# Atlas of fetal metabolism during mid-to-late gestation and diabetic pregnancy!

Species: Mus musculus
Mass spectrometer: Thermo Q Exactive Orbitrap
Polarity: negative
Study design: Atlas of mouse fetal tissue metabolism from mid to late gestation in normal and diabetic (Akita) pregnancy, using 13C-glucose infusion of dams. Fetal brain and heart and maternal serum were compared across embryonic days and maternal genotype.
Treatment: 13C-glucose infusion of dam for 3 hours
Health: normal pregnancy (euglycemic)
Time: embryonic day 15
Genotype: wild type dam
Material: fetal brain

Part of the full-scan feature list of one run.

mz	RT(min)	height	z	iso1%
167.015	3.62	3.9e4	-	-
236.055	3.62	2.7e4	-	-
110.974	3.62	2.6e4	-	-
407.108	3.62	2.2e4	-	-
430.094	3.62	1.8e4	-	-
120.995	3.62	1.4e4	-	-
129.998	3.62	1.4e4	-	-
178.992	3.62	1.3e4	-	-
134.045	3.67	2.3e5	-	-
193.080	3.67	2.0e5	-	-
182.990	3.67	1.0e5	-	-
142.049	3.67	9.1e4	-	-
377.104	3.67	6.3e4	-	-
166.023	3.67	4.9e4	-	-
170.019	3.67	4.0e4	-	-
218.069	3.67	3.6e4	-	-
184.987	3.67	3.5e4	-	-
370.953	3.67	2.5e4	-	-
489.099	3.67	2.3e4	-	-
306.025	3.67	2.2e4	-	-
165.987	3.67	1.9e4	-	-
378.009	3.67	1.8e4	-	-
174.054	3.67	1.6e4	-	-
250.977	3.67	1.4e4	-	-
187.998	3.72	1.0e5	-	-
182.937	3.72	8.7e4	-	-
167.015	3.72	4.4e4	-	-
100.002	3.72	3.1e4	-	-
72.991	3.72	2.6e4	-	-
227.990	3.72	2.4e4	-	-
355.023	3.72	2.4e4	-	-
386.038	3.72	1.7e4	-	-
301.071	3.72	1.6e4	-	-
103.049	3.72	1.4e4	-	-
443.954	3.72	1.3e4	-	-
182.956	3.78	8.8e4	-	-
79.955	3.78	8.5e4	-	-
105.045	3.78	6.3e4	-	-
216.086	3.78	5.1e4	-	-
111.007	3.78	4.5e4	-	-
165.959	3.78	3.4e4	-	-
184.951	3.78	2.8e4	-	-
340.032	3.78	2.1e4	-	-
182.976	3.78	2.0e4	-	-
166.006	3.78	1.9e4	-	-
357.095	3.78	1.8e4	-	-
417.958	3.78	1.7e4	-	-
166.001	3.78	1.6e4	-	-
251.077	3.78	1.5e4	-	-
339.981	3.83	1.1e5	-	-
166.074	3.83	4.7e4	-	-
379.170	3.83	4.6e4	-	-
162.066	3.83	4.1e4	-	-
400.159	3.83	3.0e4	-	-
182.997	3.83	2.1e4	-	-
355.059	3.83	1.5e4	-	-
100.021	3.83	1.2e4	-	-
199.037	3.88	6.5e4	-	-
165.992	3.88	6.0e4	-	-
183.041	3.88	5.8e4	-	-
150.021	3.88	5.0e4	-	-
166.028	3.88	3.9e4	-	-
74.023	3.88	3.9e4	-	-
147.064	3.88	3.5e4	-	-
163.038	3.88	3.0e4	-	-
166.045	3.88	2.9e4	-	-
327.083	3.88	2.4e4	-	-
203.031	3.88	2.2e4	-	-
198.033	3.88	2.0e4	-	-
89.010	3.94	2.0e5	-	-
178.016	3.94	1.9e5	-	-
92.021	3.94	8.9e4	-	-
165.994	3.94	5.7e4	-	-
182.929	3.94	4.1e4	-	-
164.075	3.94	3.6e4	-	-
112.039	3.94	2.7e4	-	-
298.104	3.94	2.6e4	-	-
240.142	3.94	1.9e4	-	-
147.043	3.99	1.3e5	-	-
296.098	3.99	1.0e5	-	-
350.107	3.99	1.0e5	-	-
338.035	3.99	7.5e4	-	-
182.969	3.99	6.4e4	-	-
411.106	3.99	5.5e4	-	-
279.066	3.99	3.8e4	-	-
258.077	3.99	3.8e4	-	-
165.067	3.99	3.5e4	-	-
316.119	3.99	2.9e4	-	-
248.052	3.99	2.8e4	-	-
330.129	3.99	2.6e4	-	-
250.074	3.99	2.5e4	-	-
169.060	3.99	2.3e4	-	-
307.165	3.99	2.3e4	-	-
184.893	3.99	2.0e4	-	-
408.139	4.04	2.3e5	1	25
89.001	4.04	1.8e5	-	-
90.003	4.04	1.3e5	-	-
90.048	4.04	1.3e5	-	-
433.071	4.04	1.2e5	-	-
192.064	4.04	1.2e5	-	-
